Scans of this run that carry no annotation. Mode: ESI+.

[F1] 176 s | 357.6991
163.075;15, 208.101;11, 252.124;12, 296.149;11, 338.196;21
338.697;11, 346.703;26, 347.204;11, 349.185;100, 349.686;33

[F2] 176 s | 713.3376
205.148;8, 258.060;7, 337.103;18, 548.572;7, 563.527;8
590.750;8, 613.715;10, 630.186;8, 711.323;11, 713.334;100

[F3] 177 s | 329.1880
133.086;60, 144.077;47, 166.090;63, 177.112;48, 188.104;61
199.123;45, 210.114;36, 318.194;65, 318.699;48, 329.186;100

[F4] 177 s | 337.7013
133.085;15, 166.089;10, 177.111;11, 188.104;8, 210.115;7
232.128;7, 318.195;15, 318.697;11, 329.187;100, 329.688;21

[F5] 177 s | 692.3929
95.086;14, 129.100;12, 155.069;12, 393.210;22, 524.693;13
594.618;14, 675.381;100, 676.379;48, 677.385;15, 689.311;14

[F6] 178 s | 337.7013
133.087;15, 166.089;7, 188.104;12, 210.117;15, 232.128;6
318.194;23, 318.700;12, 329.186;100, 329.688;35, 330.187;8

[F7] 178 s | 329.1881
133.085;54, 166.089;35, 177.112;35, 188.103;60, 199.123;31
210.115;39, 311.130;29, 318.196;86, 318.700;29, 329.186;100

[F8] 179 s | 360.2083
133.086;46, 163.077;16, 175.097;15, 177.113;24, 197.109;18
219.124;27, 241.136;19, 263.148;21, 349.182;15, 360.207;100

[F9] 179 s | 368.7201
133.086;17, 230.115;8, 241.136;9, 252.127;8, 263.149;13
274.138;14, 296.150;10, 360.206;100, 360.708;34, 368.721;21

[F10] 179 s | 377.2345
133.086;12, 177.091;10, 221.116;9, 248.139;15, 360.206;39
360.706;14, 368.720;35, 369.218;10, 371.197;100, 371.700;22

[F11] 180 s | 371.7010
133.087;65, 208.103;39, 209.154;40, 230.113;50, 241.135;36
252.124;46, 296.156;37, 349.178;35, 360.707;100, 371.698;74

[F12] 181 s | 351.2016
133.086;65, 166.089;25, 177.111;36, 188.103;33, 210.117;26
221.138;30, 232.128;28, 340.209;96, 340.711;62, 351.199;100

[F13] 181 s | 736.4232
221.136;7, 495.283;11, 545.194;9, 546.199;9, 547.180;7
719.407;54, 720.410;26, 721.413;9, 733.249;9, 736.433;100

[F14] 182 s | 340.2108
124.080;15, 133.086;100, 155.098;34, 163.076;18, 177.111;94
199.125;46, 221.139;59, 243.150;29, 265.163;23, 340.209;78

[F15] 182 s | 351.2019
133.085;81, 155.099;25, 177.113;47, 188.104;53, 199.124;28
221.140;39, 340.208;100, 340.709;62, 341.212;23, 351.201;71

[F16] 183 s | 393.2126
133.086;23, 177.112;15, 230.115;18, 252.126;17, 382.220;64
382.721;48, 383.222;14, 390.732;29, 391.232;17, 393.210;100

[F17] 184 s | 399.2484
133.086;8, 252.125;8, 274.142;7, 382.218;42, 382.719;18
390.733;56, 391.234;20, 393.210;100, 393.711;39, 399.244;12

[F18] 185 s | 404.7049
230.110;15, 252.128;20, 260.149;16, 296.151;20, 324.105;17
393.212;50, 393.710;73, 394.213;43, 401.700;26, 404.704;100

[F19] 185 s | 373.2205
133.086;69, 177.112;40, 188.103;30, 210.116;29, 221.138;29
232.129;29, 243.152;27, 362.222;100, 362.723;58, 370.733;25

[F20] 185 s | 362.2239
102.068;13, 124.080;13, 133.086;75, 155.098;56, 177.111;100
199.125;63, 221.139;71, 243.151;38, 265.164;24, 362.222;76

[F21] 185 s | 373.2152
133.086;65, 166.090;22, 177.112;35, 221.137;32, 232.128;24
254.142;21, 362.222;100, 362.723;76, 370.735;25, 373.212;83

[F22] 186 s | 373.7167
133.086;70, 144.076;38, 166.090;50, 177.111;76, 188.104;65
210.114;53, 221.140;33, 362.722;100, 363.226;66, 373.714;55

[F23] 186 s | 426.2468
133.085;27, 230.116;15, 393.207;17, 415.223;100, 415.724;80
416.227;37, 416.728;18, 423.214;18, 423.736;52, 424.235;24

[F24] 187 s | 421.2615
133.086;11, 404.233;34, 404.734;17, 405.236;5, 412.746;67
413.248;29, 413.749;10, 415.224;100, 415.726;45, 421.258;19

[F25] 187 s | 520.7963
393.213;26, 501.289;25, 501.792;16, 509.804;58, 510.305;41
512.280;100, 512.785;37, 513.281;35, 518.318;26, 520.791;41

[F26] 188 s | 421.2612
133.085;12, 274.139;8, 404.233;42, 404.735;12, 412.746;61
413.248;35, 413.748;9, 415.224;100, 415.726;38, 421.259;17

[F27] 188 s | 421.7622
133.086;10, 393.210;7, 404.233;40, 404.734;18, 412.745;61
413.248;23, 413.748;11, 415.224;100, 415.725;37, 416.227;15

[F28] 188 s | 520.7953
133.086;11, 261.128;12, 501.299;24, 501.787;10, 509.804;25
512.279;100, 512.783;43, 513.289;14, 518.824;12, 520.792;48

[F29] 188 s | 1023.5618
259.058;5, 403.221;6, 411.145;6, 460.083;6, 527.301;6
545.675;6, 881.275;6, 1018.603;6, 1019.613;5, 1023.559;100

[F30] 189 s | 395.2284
133.086;53, 177.111;40, 188.103;23, 210.115;25, 221.138;22
384.234;63, 384.737;34, 392.748;31, 393.249;27, 395.225;100

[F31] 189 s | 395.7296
133.085;100, 166.089;35, 177.111;56, 188.103;58, 210.115;37
232.129;50, 384.235;70, 384.736;58, 393.246;37, 395.728;96

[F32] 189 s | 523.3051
133.089;9, 294.171;5, 327.201;5, 331.177;7, 512.281;13
512.785;6, 513.291;7, 520.789;12, 521.290;13, 523.301;100

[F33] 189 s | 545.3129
261.129;8, 327.203;10, 349.182;10, 534.293;100, 534.796;54
535.299;25, 542.277;29, 542.806;79, 543.308;32, 543.811;16

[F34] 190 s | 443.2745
133.085;11, 426.245;28, 426.749;10, 434.759;84, 435.259;34
435.762;12, 437.237;100, 437.738;34, 438.239;7, 443.272;35

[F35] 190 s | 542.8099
133.086;18, 523.307;31, 531.817;59, 532.318;32, 532.816;17
534.296;77, 534.795;74, 535.303;23, 540.330;39, 542.806;100

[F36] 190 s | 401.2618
133.085;19, 177.114;26, 384.237;41, 392.750;71, 393.205;23
393.251;24, 393.748;20, 395.226;100, 395.726;38, 401.256;19

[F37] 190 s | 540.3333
133.086;37, 305.156;19, 523.301;30, 531.815;100, 532.320;74
532.816;26, 534.294;84, 534.797;74, 535.292;22, 540.332;68

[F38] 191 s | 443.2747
133.085;15, 177.111;10, 426.246;30, 426.749;12, 434.759;88
435.260;47, 435.762;11, 437.237;100, 437.738;41, 443.271;46

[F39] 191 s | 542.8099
133.087;25, 181.049;100, 185.081;23, 199.059;26, 343.102;43
527.173;28, 531.813;27, 534.296;76, 534.795;35, 542.806;78

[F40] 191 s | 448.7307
287.147;10, 435.223;11, 437.237;100, 437.739;40, 438.238;23
438.744;12, 445.749;38, 446.252;32, 446.752;21, 448.729;92

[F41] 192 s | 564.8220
133.087;18, 545.316;23, 553.831;46, 554.333;30, 556.306;75
556.807;40, 557.314;29, 562.345;54, 562.846;30, 564.819;100

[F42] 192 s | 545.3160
133.085;12, 181.050;40, 185.080;14, 199.058;7, 337.104;15
343.102;18, 527.179;9, 534.294;11, 542.805;12, 545.315;100

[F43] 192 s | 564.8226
133.084;20, 437.237;20, 553.830;51, 554.328;33, 556.306;100
556.809;46, 557.312;28, 562.344;58, 562.845;26, 564.820;96

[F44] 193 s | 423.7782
133.086;27, 177.112;23, 243.149;17, 406.247;33, 406.749;24
414.762;92, 415.264;38, 417.238;100, 417.741;44, 423.777;19

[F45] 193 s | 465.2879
133.086;14, 448.258;26, 448.760;14, 456.773;100, 457.274;41
457.774;13, 459.250;97, 459.751;39, 460.250;10, 465.286;61

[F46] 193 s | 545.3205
133.087;7, 177.113;6, 181.048;5, 239.148;6, 337.103;23
338.104;7, 534.294;7, 534.798;5, 542.807;5, 545.316;100

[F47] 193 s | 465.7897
133.086;17, 448.257;21, 448.761;10, 456.772;90, 457.273;41
457.775;13, 459.250;100, 459.751;37, 460.254;10, 465.786;32

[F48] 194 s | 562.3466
133.085;12, 349.184;18, 545.309;13, 553.829;61, 554.332;62
554.835;19, 556.307;100, 556.808;30, 557.311;20, 562.345;54

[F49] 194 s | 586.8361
133.085;14, 567.327;10, 575.844;33, 576.345;21, 576.846;8
578.322;48, 578.825;20, 584.357;27, 584.858;26, 586.834;100

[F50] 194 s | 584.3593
133.086;16, 393.210;15, 567.327;15, 575.842;67, 576.348;58
576.846;28, 578.321;79, 578.824;45, 579.323;12, 584.356;100

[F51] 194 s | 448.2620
133.086;24, 177.111;14, 428.262;17, 436.774;31, 437.280;22
437.774;14, 439.252;100, 439.755;47, 440.253;21, 448.260;74

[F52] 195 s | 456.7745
122.065;20, 133.086;49, 241.134;20, 285.160;23, 337.702;22
447.242;26, 448.258;69, 448.760;54, 455.223;29, 456.773;100

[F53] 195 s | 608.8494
133.086;13, 349.179;15, 393.212;15, 597.852;29, 598.355;13
600.334;51, 600.833;23, 606.370;43, 606.874;25, 608.845;100

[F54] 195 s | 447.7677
133.086;24, 177.113;16, 436.774;50, 437.276;34, 439.252;100
439.754;55, 440.251;23, 445.290;32, 445.791;19, 447.764;91

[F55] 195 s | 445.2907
133.085;26, 232.133;16, 243.149;13, 428.259;34, 436.776;100
437.238;13, 437.273;31, 439.251;85, 439.757;45, 445.286;53

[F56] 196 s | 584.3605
133.086;23, 349.182;27, 393.205;29, 575.843;78, 576.345;46
576.843;16, 578.319;89, 578.822;50, 579.325;17, 584.357;100

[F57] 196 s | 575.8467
113.062;7, 133.085;15, 195.121;9, 239.145;9, 349.181;7
365.135;7, 437.231;9, 567.330;22, 567.829;14, 575.843;100

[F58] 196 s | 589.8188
133.085;41, 177.113;37, 349.180;25, 437.232;31, 578.318;60
578.822;62, 579.325;30, 586.827;100, 587.336;80, 587.835;66

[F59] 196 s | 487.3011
133.086;19, 470.272;16, 470.777;12, 478.785;100, 479.287;37
479.786;14, 481.264;95, 481.764;36, 482.265;10, 487.298;75

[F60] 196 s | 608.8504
133.086;20, 437.236;9, 597.857;27, 598.357;15, 600.334;33
600.838;16, 601.335;8, 606.371;34, 606.870;26, 608.847;100

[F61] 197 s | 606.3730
133.085;14, 305.156;11, 437.236;14, 597.857;48, 598.357;32
598.860;13, 600.333;52, 600.835;31, 601.334;10, 606.370;100

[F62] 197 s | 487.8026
437.238;9, 470.270;20, 470.773;12, 478.787;100, 479.286;34
479.791;18, 481.261;93, 481.764;38, 482.263;11, 487.800;38

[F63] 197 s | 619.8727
133.084;13, 437.235;8, 608.323;9, 611.356;19, 612.316;8
613.353;8, 617.213;9, 617.321;14, 617.826;12, 619.869;100

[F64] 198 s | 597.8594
133.087;15, 177.110;10, 349.181;5, 393.209;10, 437.235;8
481.268;6, 589.341;29, 589.845;15, 590.345;8, 597.855;100

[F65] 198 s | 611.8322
133.085;13, 437.235;13, 481.262;11, 600.334;29, 600.838;25
608.322;15, 608.845;62, 609.349;52, 609.850;33, 611.828;100

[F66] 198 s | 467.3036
133.086;44, 177.113;12, 450.275;20, 456.769;11, 458.787;96
459.288;60, 459.790;18, 461.264;100, 461.766;28, 467.302;65

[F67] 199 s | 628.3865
133.086;12, 155.071;8, 177.114;11, 437.237;11, 619.871;43
620.371;22, 620.876;11, 622.348;34, 622.848;26, 628.384;100

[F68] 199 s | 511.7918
492.785;9, 500.798;38, 501.301;24, 501.805;8, 503.280;43
503.777;20, 504.280;12, 509.314;46, 509.812;23, 511.790;100

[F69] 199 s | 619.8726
133.086;15, 177.114;4, 261.131;4, 287.149;5, 437.239;3
481.262;3, 611.357;17, 611.858;11, 612.361;6, 619.869;100

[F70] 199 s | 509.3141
133.086;17, 393.212;10, 492.286;12, 500.801;84, 501.300;34
501.798;15, 503.277;47, 503.780;23, 504.277;10, 509.313;100

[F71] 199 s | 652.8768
133.086;17, 437.232;16, 525.283;18, 641.880;23, 642.380;15
644.357;20, 645.358;12, 650.399;58, 650.899;43, 652.873;100

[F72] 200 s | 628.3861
133.086;20, 393.211;9, 437.235;13, 619.870;44, 620.370;22
620.871;10, 622.349;39, 622.851;20, 623.354;8, 628.383;100

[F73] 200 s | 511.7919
133.085;14, 500.796;21, 501.301;22, 501.810;8, 503.276;40
503.777;17, 504.275;8, 509.312;38, 509.816;18, 511.788;100

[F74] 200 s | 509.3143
100.054;15, 133.087;17, 272.168;15, 463.251;16, 500.800;95
501.302;36, 501.803;20, 503.278;75, 503.780;43, 509.311;100

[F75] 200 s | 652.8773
133.085;24, 337.104;13, 437.232;12, 641.885;20, 642.383;27
644.361;31, 644.863;20, 650.397;39, 650.899;48, 652.872;100

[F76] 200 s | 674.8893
133.086;11, 437.233;9, 481.262;9, 663.896;19, 664.392;10
666.373;17, 666.881;11, 672.409;47, 672.910;38, 674.887;100

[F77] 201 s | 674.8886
133.085;15, 349.184;8, 437.237;8, 481.259;12, 663.898;16
664.405;11, 666.374;17, 672.408;45, 672.912;37, 674.887;100

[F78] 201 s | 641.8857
133.086;9, 177.112;3, 195.123;3, 239.145;3, 437.232;4
481.263;3, 633.367;13, 633.867;10, 634.368;4, 641.883;100

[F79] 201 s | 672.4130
133.086;26, 177.111;15, 217.105;12, 393.209;18, 481.262;17
663.894;31, 664.395;18, 666.375;31, 666.875;13, 672.409;100

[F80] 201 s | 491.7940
177.109;16, 210.116;19, 472.796;16, 480.801;58, 481.261;18
483.280;27, 483.782;23, 489.318;55, 489.820;17, 491.794;100

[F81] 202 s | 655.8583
393.210;11, 437.235;12, 481.260;15, 644.359;24, 644.863;22
652.345;14, 652.872;69, 653.376;67, 653.876;31, 655.854;100

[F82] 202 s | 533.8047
133.088;7, 391.199;7, 514.301;7, 522.809;42, 523.311;16
525.288;25, 525.790;13, 531.323;49, 531.824;26, 533.801;100

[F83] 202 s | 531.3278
99.045;8, 133.086;12, 177.111;10, 481.265;11, 522.810;41
523.313;18, 525.292;19, 525.789;13, 526.292;11, 531.325;100

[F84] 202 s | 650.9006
133.086;48, 177.114;21, 349.181;20, 437.234;26, 481.263;25
641.881;66, 642.389;36, 644.358;59, 644.859;27, 650.899;100

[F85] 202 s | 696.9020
133.085;22, 393.209;10, 437.236;13, 525.287;14, 685.908;13
686.408;11, 688.384;16, 694.423;61, 694.923;47, 696.898;100

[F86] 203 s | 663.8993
133.086;8, 177.109;5, 239.147;3, 331.175;3, 349.180;3
437.236;3, 655.381;14, 655.883;7, 660.863;3, 663.897;100

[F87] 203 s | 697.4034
133.086;25, 177.111;15, 349.181;12, 481.260;15, 688.386;24
688.896;12, 694.420;70, 694.922;48, 695.428;19, 697.401;100

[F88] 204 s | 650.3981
133.085;49, 177.111;13, 337.104;14, 481.263;17, 633.366;17
641.883;31, 642.385;33, 642.881;15, 644.358;49, 650.396;100

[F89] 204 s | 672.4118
133.086;19, 261.130;8, 393.207;8, 481.263;11, 525.285;12
663.896;22, 664.399;17, 666.374;15, 666.879;8, 672.408;100

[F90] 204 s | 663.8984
133.085;10, 177.114;5, 305.156;4, 349.180;4, 393.212;4
437.237;3, 481.263;5, 525.293;3, 655.382;9, 663.896;100

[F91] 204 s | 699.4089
133.086;23, 261.132;8, 305.158;9, 688.382;23, 688.889;11
689.387;8, 696.369;30, 696.895;100, 697.401;100, 697.900;38

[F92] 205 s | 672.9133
133.086;37, 177.111;13, 261.132;14, 437.238;15, 663.898;46
664.401;24, 666.375;22, 666.878;18, 667.381;14, 672.913;100

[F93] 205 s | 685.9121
133.086;9, 177.112;6, 305.157;5, 393.215;3, 437.236;4
481.264;4, 569.314;3, 677.398;6, 677.897;8, 685.910;100

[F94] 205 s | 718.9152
133.086;31, 177.113;11, 181.049;9, 393.210;9, 481.261;9
707.919;12, 710.403;9, 716.437;38, 716.936;34, 718.914;100

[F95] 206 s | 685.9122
133.086;12, 177.111;5, 305.154;4, 349.184;4, 437.236;5
481.264;8, 525.286;6, 677.393;8, 677.902;5, 685.910;100

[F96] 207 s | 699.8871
133.086;23, 437.234;11, 481.261;11, 525.287;12, 688.383;12
688.890;10, 696.898;100, 697.401;73, 697.901;41, 699.895;100

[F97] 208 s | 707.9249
133.085;14, 177.111;5, 366.142;3, 393.208;4, 437.233;3
481.259;4, 525.282;5, 699.409;10, 699.907;5, 707.922;100

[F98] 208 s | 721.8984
437.235;14, 481.262;10, 525.287;9, 710.399;11, 710.903;10
718.382;15, 718.912;99, 719.414;79, 719.915;39, 721.894;100

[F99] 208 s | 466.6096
133.085;100, 177.111;65, 221.140;34, 239.146;26, 283.172;28
327.202;42, 343.199;23, 371.229;27, 415.254;36, 459.273;27

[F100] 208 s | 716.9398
133.085;27, 177.111;14, 305.157;13, 437.234;13, 481.263;13
525.289;11, 707.921;18, 708.425;11, 710.399;14, 716.937;100

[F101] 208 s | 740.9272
133.085;28, 349.182;8, 437.233;10, 481.259;9, 525.288;10
729.932;7, 730.432;10, 738.447;53, 738.946;49, 740.924;100

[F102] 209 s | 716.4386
133.086;22, 177.114;8, 437.234;10, 481.262;9, 525.288;11
569.314;9, 707.922;18, 708.424;12, 710.402;12, 716.434;100

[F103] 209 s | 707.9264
133.085;6, 177.110;5, 365.136;8, 437.244;8, 525.280;6
613.354;5, 699.410;5, 700.415;5, 704.889;6, 707.922;100

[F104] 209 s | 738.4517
133.086;22, 177.111;7, 349.182;8, 437.235;12, 481.260;11
729.935;15, 730.435;9, 732.412;8, 732.912;8, 738.449;100

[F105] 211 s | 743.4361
133.086;16, 177.112;4, 437.236;4, 525.286;4, 732.413;4
740.395;6, 740.924;51, 741.427;33, 741.927;17, 743.428;100

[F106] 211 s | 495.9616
133.086;59, 177.111;50, 221.140;20, 239.149;29, 243.122;20
283.175;22, 327.199;27, 415.252;28, 459.276;23, 495.960;100

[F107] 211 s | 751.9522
133.086;17, 177.111;6, 239.152;4, 243.125;4, 525.288;5
569.312;4, 743.426;5, 743.929;5, 748.906;5, 751.948;100

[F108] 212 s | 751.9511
133.085;18, 239.153;6, 283.174;11, 349.181;7, 375.202;6
393.212;6, 525.291;6, 570.305;7, 749.425;8, 751.947;100

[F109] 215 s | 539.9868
133.086;60, 177.111;31, 415.253;17, 531.320;16, 532.638;37
536.658;24, 536.994;21, 537.958;18, 538.313;24, 539.984;100

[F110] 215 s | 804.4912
133.086;22, 305.158;9, 393.211;14, 419.224;8, 525.283;18
569.311;8, 613.342;9, 614.344;10, 796.473;9, 804.489;100

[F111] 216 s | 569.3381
133.085;57, 327.201;22, 560.332;22, 561.988;30, 566.009;43
566.341;38, 566.677;36, 567.312;52, 567.660;100, 569.331;81

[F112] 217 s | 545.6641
133.085;45, 155.069;19, 177.111;37, 239.150;25, 349.178;19
538.645;35, 539.976;45, 540.311;36, 540.990;18, 545.659;100

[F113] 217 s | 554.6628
133.086;28, 177.112;19, 265.165;12, 327.202;13, 371.225;12
415.253;10, 459.282;9, 551.672;9, 552.986;16, 554.660;100

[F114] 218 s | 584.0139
133.086;62, 393.211;29, 481.261;44, 525.292;43, 575.345;33
576.996;32, 580.686;69, 581.019;78, 582.334;100, 584.007;94

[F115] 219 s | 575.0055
133.086;56, 177.113;34, 437.238;28, 481.259;28, 525.287;30
562.327;28, 567.661;28, 569.321;43, 573.333;31, 574.999;100

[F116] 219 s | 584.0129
133.087;24, 177.114;23, 371.227;8, 576.661;10, 580.687;22
581.023;16, 581.356;10, 581.981;8, 582.334;21, 584.013;100

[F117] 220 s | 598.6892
133.086;56, 437.237;33, 591.336;47, 592.005;38, 595.363;58
595.693;85, 596.030;35, 596.355;40, 596.662;47, 597.012;100

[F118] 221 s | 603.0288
133.085;64, 481.260;71, 525.289;70, 595.693;56, 597.013;86
597.345;100, 597.680;73, 598.688;59, 601.040;76, 603.027;99

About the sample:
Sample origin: Homo sapiens
MS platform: maXis
Preparation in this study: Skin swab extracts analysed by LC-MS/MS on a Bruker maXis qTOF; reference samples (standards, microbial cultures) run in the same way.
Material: skin swab
Study: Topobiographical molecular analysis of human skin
